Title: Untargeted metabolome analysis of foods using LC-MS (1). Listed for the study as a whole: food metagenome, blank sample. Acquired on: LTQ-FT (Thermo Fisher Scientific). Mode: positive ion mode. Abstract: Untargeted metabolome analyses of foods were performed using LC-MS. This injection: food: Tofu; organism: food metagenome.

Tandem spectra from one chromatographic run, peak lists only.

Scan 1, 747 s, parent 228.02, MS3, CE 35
BIG PEAKS (over 40%) | 209.9898 200.0115 182.0469 127.9198
MID-SIZE PEAKS (10 to 40%) | 185.9808 174.0350 163.9990 155.9334 138.9957 137.9267
SMALL PEAKS (up to 10%) | 183.9525 168.2610 167.0718 166.0050 158.0521 154.2585 140.1019 110.9145

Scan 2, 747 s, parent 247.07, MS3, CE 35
BIG PEAKS (over 40%) | 201.1060
MID-SIZE PEAKS (10 to 40%) | 229.1272 200.1133 175.1350 173.9780
SMALL PEAKS (up to 10%) | 210.9742

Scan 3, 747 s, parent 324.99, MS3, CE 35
BIG PEAKS (over 40%) | 163.0326 144.9550
MID-SIZE PEAKS (10 to 40%) | 288.8104 259.0294 207.2984

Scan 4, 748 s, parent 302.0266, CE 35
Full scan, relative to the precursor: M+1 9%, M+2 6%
BIG PEAKS (over 40%) | 283.9199 170.0387
MID-SIZE PEAKS (10 to 40%) | 215.8362
SMALL PEAKS (up to 10%) | 292.7327 257.8518 242.2964 228.8078 214.1031 182.0416 172.1819 171.1618 168.9356 140.1416

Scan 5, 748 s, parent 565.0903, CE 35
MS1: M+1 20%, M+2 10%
BIG PEAKS (over 40%) | 302.0082
SMALL PEAKS (up to 10%) | 505.1027 504.2930 498.4908 486.6834 453.9631 445.0303

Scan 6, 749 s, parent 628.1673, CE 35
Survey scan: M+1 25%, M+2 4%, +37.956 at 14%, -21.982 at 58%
BIG PEAKS (over 40%) | 568.0797 550.0799
MID-SIZE PEAKS (10 to 40%) | 538.2206 508.1330 365.2048
SMALL PEAKS (up to 10%) | 610.2318 602.9820 568.8801 497.9983 466.2296 465.2104 405.9703 346.0737 286.0232

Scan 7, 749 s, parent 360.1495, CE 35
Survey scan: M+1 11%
BIG PEAKS (over 40%) | 342.9472 324.9098
MID-SIZE PEAKS (10 to 40%) | 342.1481 324.2844 306.7718 288.8164
SMALL PEAKS (up to 10%) | 276.9815 276.1312 258.9562 198.1311 179.9764 162.8762

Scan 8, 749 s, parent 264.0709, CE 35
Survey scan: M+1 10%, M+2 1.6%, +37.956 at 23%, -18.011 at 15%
BIG PEAKS (over 40%) | 246.8855
MID-SIZE PEAKS (10 to 40%) | 229.0249
SMALL PEAKS (up to 10%) | 219.2303 210.9995 201.0463 200.1144

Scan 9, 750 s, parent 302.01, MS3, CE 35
BIG PEAKS (over 40%) | 250.8578

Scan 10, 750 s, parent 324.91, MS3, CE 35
BIG PEAKS (over 40%) | 288.0307
MID-SIZE PEAKS (10 to 40%) | 276.9384 144.9165

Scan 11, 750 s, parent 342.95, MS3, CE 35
BIG PEAKS (over 40%) | 229.2495
MID-SIZE PEAKS (10 to 40%) | 298.5444

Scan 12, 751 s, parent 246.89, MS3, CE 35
BIG PEAKS (over 40%) | 201.0950 175.1107 173.9270
MID-SIZE PEAKS (10 to 40%) | 228.9924 200.0061
SMALL PEAKS (up to 10%) | 198.9980 139.1498 122.3434

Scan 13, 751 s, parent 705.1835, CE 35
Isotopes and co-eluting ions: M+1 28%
BIG PEAKS (over 40%) | 543.1938

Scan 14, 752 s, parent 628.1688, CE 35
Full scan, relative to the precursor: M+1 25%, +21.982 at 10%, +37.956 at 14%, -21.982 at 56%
BIG PEAKS (over 40%) | 568.0807 550.1700 538.2142 508.1180
MID-SIZE PEAKS (10 to 40%) | 365.2277
SMALL PEAKS (up to 10%) | 609.9384 520.2914 467.4913 456.8777 448.0302 286.1257

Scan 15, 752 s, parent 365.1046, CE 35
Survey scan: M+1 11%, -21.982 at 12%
BIG PEAKS (over 40%) | 203.0813 184.9915

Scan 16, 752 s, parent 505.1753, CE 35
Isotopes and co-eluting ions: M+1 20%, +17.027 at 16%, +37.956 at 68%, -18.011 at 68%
BIG PEAKS (over 40%) | 486.8188
MID-SIZE PEAKS (10 to 40%) | 427.1344 377.2022 342.6540 333.4150 324.8144 163.1460
SMALL PEAKS (up to 10%) | 488.3177 469.3365 461.2560 451.1233 444.9469 424.2263 398.0353 319.9730 286.2355 283.9901 222.0966 180.2150

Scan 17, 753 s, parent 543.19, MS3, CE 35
BIG PEAKS (over 40%) | 363.1959
MID-SIZE PEAKS (10 to 40%) | 408.7827 381.2722

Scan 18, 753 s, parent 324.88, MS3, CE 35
BIG PEAKS (over 40%) | 289.0670 162.6865
MID-SIZE PEAKS (10 to 40%) | 258.4332 144.4685

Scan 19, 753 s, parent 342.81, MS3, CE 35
BIG PEAKS (over 40%) | 189.2687 127.8253

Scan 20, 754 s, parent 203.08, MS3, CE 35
BIG PEAKS (over 40%) | 113.1591

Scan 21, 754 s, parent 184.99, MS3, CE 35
BIG PEAKS (over 40%) | 78.1022

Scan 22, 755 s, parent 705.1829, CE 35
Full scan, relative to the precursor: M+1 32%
BIG PEAKS (over 40%) | 543.2753

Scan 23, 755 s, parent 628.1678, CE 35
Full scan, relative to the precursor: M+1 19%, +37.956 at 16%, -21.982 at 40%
BIG PEAKS (over 40%) | 568.1343 550.2408 508.1396
MID-SIZE PEAKS (10 to 40%) | 538.1606 365.1161 285.9904
SMALL PEAKS (up to 10%) | 610.1085 592.2331 425.3571 418.1962 405.9361 387.8707 358.1278

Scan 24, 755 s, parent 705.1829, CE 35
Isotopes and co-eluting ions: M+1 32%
BIG PEAKS (over 40%) | 543.1885
MID-SIZE PEAKS (10 to 40%) | 544.2003

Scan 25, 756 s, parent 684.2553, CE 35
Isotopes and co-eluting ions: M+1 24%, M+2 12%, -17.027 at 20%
BIG PEAKS (over 40%) | 504.5958 486.6730 342.0239
MID-SIZE PEAKS (10 to 40%) | 664.5051 648.2527 622.4060 552.4349 505.2729 432.0244 424.0726 422.0107 382.4018 380.8696 341.1340 339.7676 301.0923
SMALL PEAKS (up to 10%) | 585.8546 579.0783 555.3607 522.1758 518.0618 369.2442

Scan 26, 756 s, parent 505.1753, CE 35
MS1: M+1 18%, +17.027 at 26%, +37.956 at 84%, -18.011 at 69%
BIG PEAKS (over 40%) | 487.0279 423.0509
MID-SIZE PEAKS (10 to 40%) | 486.3944 388.8546 367.1089 347.0736 324.7073 306.2800
SMALL PEAKS (up to 10%) | 416.2260 343.2611 325.3574 307.0577 286.0105 218.8250

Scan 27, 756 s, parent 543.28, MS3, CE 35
BIG PEAKS (over 40%) | 525.2431
MID-SIZE PEAKS (10 to 40%) | 380.9494

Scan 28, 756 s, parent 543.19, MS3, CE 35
BIG PEAKS (over 40%) | 525.2823

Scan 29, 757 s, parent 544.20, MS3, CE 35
BIG PEAKS (over 40%) | 382.1344 257.2856 141.6640

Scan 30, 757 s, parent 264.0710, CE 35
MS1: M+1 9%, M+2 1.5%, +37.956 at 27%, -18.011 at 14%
BIG PEAKS (over 40%) | 245.9801 227.9445
SMALL PEAKS (up to 10%) | 216.0456 209.9924 200.1172 158.0570

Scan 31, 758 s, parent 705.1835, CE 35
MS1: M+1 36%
BIG PEAKS (over 40%) | 543.2004

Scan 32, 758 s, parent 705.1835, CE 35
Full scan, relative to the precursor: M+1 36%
BIG PEAKS (over 40%) | 543.1933
MID-SIZE PEAKS (10 to 40%) | 544.1852

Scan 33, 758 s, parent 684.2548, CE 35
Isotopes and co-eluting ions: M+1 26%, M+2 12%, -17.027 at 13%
BIG PEAKS (over 40%) | 504.7350 342.1242
MID-SIZE PEAKS (10 to 40%) | 666.2530 648.9424 573.0242 487.2314 340.0225
SMALL PEAKS (up to 10%) | 624.3526 623.3476 606.2360 552.2597 538.1716 523.1259 486.5250 383.4440 380.3469 378.7233 342.8355 324.9389 306.8624 282.0636 251.8573

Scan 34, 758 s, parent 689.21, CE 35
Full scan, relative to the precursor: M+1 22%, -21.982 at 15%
BIG PEAKS (over 40%) | 527.2234

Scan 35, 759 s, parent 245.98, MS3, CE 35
BIG PEAKS (over 40%) | 228.0831 173.9785
MID-SIZE PEAKS (10 to 40%) | 200.0324
SMALL PEAKS (up to 10%) | 210.0848

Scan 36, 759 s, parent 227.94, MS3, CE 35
BIG PEAKS (over 40%) | 210.0133 200.1037 182.0182 167.9933 158.0017
MID-SIZE PEAKS (10 to 40%) | 156.1533 139.0766 138.0857 127.9056
SMALL PEAKS (up to 10%) | 186.2373 184.0695 174.1333 165.9104 163.9138 154.9153 149.0897 141.7568 139.8955 109.8833 100.0489

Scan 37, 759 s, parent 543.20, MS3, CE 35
BIG PEAKS (over 40%) | 285.3485 218.9532

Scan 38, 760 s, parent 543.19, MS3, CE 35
BIG PEAKS (over 40%) | 382.0275

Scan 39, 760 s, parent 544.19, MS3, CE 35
BIG PEAKS (over 40%) | 524.3798

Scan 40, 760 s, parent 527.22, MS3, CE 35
BIG PEAKS (over 40%) | 467.2602 365.1829
MID-SIZE PEAKS (10 to 40%) | 509.2950 437.2796 407.2112 347.1102
SMALL PEAKS (up to 10%) | 421.3718 305.1324 184.9787

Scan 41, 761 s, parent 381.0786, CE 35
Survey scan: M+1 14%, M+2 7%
BIG PEAKS (over 40%) | 218.9902 200.9720
SMALL PEAKS (up to 10%) | 364.2234 363.2907 362.2662 333.9831 318.0509 235.1296

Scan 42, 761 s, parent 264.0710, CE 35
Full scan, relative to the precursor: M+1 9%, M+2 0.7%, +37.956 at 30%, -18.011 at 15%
BIG PEAKS (over 40%) | 245.9510 227.9422
SMALL PEAKS (up to 10%) | 215.9147 210.0074 199.9786 158.0224

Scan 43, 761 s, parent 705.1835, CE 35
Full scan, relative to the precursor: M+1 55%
BIG PEAKS (over 40%) | 543.2110
MID-SIZE PEAKS (10 to 40%) | 544.1874

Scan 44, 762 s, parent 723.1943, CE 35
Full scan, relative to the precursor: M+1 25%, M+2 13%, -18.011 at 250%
BIG PEAKS (over 40%) | 714.2836 704.2520 641.7225 625.2605 542.9554 500.9281
MID-SIZE PEAKS (10 to 40%) | 538.7740 305.1755

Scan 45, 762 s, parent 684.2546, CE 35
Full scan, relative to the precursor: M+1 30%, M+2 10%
BIG PEAKS (over 40%) | 504.7569 486.8206 342.0013
MID-SIZE PEAKS (10 to 40%) | 603.1479 570.0708 343.0455 340.0053 324.8589
SMALL PEAKS (up to 10%) | 648.7989 647.8793 624.2949 610.3213 586.2507 569.3215 537.9288 503.7119 487.4613 460.0991 432.0679 422.2808 379.2048 271.0690

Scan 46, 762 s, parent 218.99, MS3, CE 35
BIG PEAKS (over 40%) | 113.4151

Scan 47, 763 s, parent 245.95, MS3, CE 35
BIG PEAKS (over 40%) | 173.9335
MID-SIZE PEAKS (10 to 40%) | 227.9357 199.9885
SMALL PEAKS (up to 10%) | 210.1288

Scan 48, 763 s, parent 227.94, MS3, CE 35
BIG PEAKS (over 40%) | 200.0384 181.9510 168.0355 157.9512
MID-SIZE PEAKS (10 to 40%) | 210.0949 156.1039 154.6966 148.9939 139.1585 137.8224 128.0335 113.9084
SMALL PEAKS (up to 10%) | 186.2769 184.1372 148.0562 136.1521 121.9528 76.1787 68.4074

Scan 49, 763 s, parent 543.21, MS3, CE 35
BIG PEAKS (over 40%) | 484.0893 381.2635

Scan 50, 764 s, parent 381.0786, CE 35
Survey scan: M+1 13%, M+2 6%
BIG PEAKS (over 40%) | 219.0498 201.0650
MID-SIZE PEAKS (10 to 40%) | 363.2322
SMALL PEAKS (up to 10%) | 353.1660 307.0056 272.0671 145.0049

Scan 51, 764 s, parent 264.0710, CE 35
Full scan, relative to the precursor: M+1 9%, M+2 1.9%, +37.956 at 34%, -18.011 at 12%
BIG PEAKS (over 40%) | 246.0430
MID-SIZE PEAKS (10 to 40%) | 228.0571
SMALL PEAKS (up to 10%) | 209.9712 200.1195

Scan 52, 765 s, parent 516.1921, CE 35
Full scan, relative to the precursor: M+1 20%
BIG PEAKS (over 40%) | 173.9699
MID-SIZE PEAKS (10 to 40%) | 435.2231 345.1096
SMALL PEAKS (up to 10%) | 264.0928

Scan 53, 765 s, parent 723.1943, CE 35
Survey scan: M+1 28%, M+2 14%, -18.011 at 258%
BIG PEAKS (over 40%) | 705.0823 687.6824 596.4030
MID-SIZE PEAKS (10 to 40%) | 501.3789 456.9274 363.7568
SMALL PEAKS (up to 10%) | 662.9496

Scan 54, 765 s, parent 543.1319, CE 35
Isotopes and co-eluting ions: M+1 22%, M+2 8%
BIG PEAKS (over 40%) | 381.0804
SMALL PEAKS (up to 10%) | 525.2653 524.1484 382.2527 363.2504

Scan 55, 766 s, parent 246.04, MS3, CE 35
BIG PEAKS (over 40%) | 199.9957 174.0057
MID-SIZE PEAKS (10 to 40%) | 228.0612
SMALL PEAKS (up to 10%) | 210.1755 155.8519 138.0485

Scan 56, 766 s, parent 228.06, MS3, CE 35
BIG PEAKS (over 40%) | 199.9014 168.0444 157.9746
MID-SIZE PEAKS (10 to 40%) | 211.0853 209.9806 182.0461 167.0277 156.1205 139.1395 127.9793 69.9807
SMALL PEAKS (up to 10%) | 192.0707 185.0067 174.1938 163.9607 138.1263 110.0765

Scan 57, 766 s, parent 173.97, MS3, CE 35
BIG PEAKS (over 40%) | 128.0376

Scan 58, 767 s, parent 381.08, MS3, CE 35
BIG PEAKS (over 40%) | 224.5380

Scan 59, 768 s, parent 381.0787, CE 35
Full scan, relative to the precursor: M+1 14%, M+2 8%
BIG PEAKS (over 40%) | 218.9734 201.0577
MID-SIZE PEAKS (10 to 40%) | 309.1549 249.1725
SMALL PEAKS (up to 10%) | 363.0557 362.1255 344.9380 340.0076 317.1669 296.9756 282.3522 175.1785 144.0378 127.1285

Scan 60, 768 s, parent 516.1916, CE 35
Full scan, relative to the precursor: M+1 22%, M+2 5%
BIG PEAKS (over 40%) | 174.0059
MID-SIZE PEAKS (10 to 40%) | 345.1328
SMALL PEAKS (up to 10%) | 435.1465 264.1660

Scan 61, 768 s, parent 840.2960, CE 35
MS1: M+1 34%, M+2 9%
BIG PEAKS (over 40%) | 677.9727 486.8577 324.8434
MID-SIZE PEAKS (10 to 40%) | 504.6964 486.0471 342.9380
SMALL PEAKS (up to 10%) | 706.5290 641.6491 618.0084 498.0470 468.2173 341.2217 306.8753 270.9432

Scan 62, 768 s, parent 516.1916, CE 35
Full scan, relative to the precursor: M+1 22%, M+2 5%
BIG PEAKS (over 40%) | 346.1734 345.3765 175.0609 173.9581
MID-SIZE PEAKS (10 to 40%) | 436.0807 381.1396 355.2739 319.2394
SMALL PEAKS (up to 10%) | 499.2802 498.2941 480.8588 472.2031 454.8492 435.1024 428.3387 426.9626 411.1306 270.9105 265.2646 262.9417 255.2050 235.2712

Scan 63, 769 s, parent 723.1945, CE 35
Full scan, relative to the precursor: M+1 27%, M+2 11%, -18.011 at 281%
BIG PEAKS (over 40%) | 550.2095
MID-SIZE PEAKS (10 to 40%) | 678.0182 625.3744 561.0991 473.9671 423.0732 381.3214 363.0447 305.8229
SMALL PEAKS (up to 10%) | 704.9687 687.3339 602.9482 308.2931
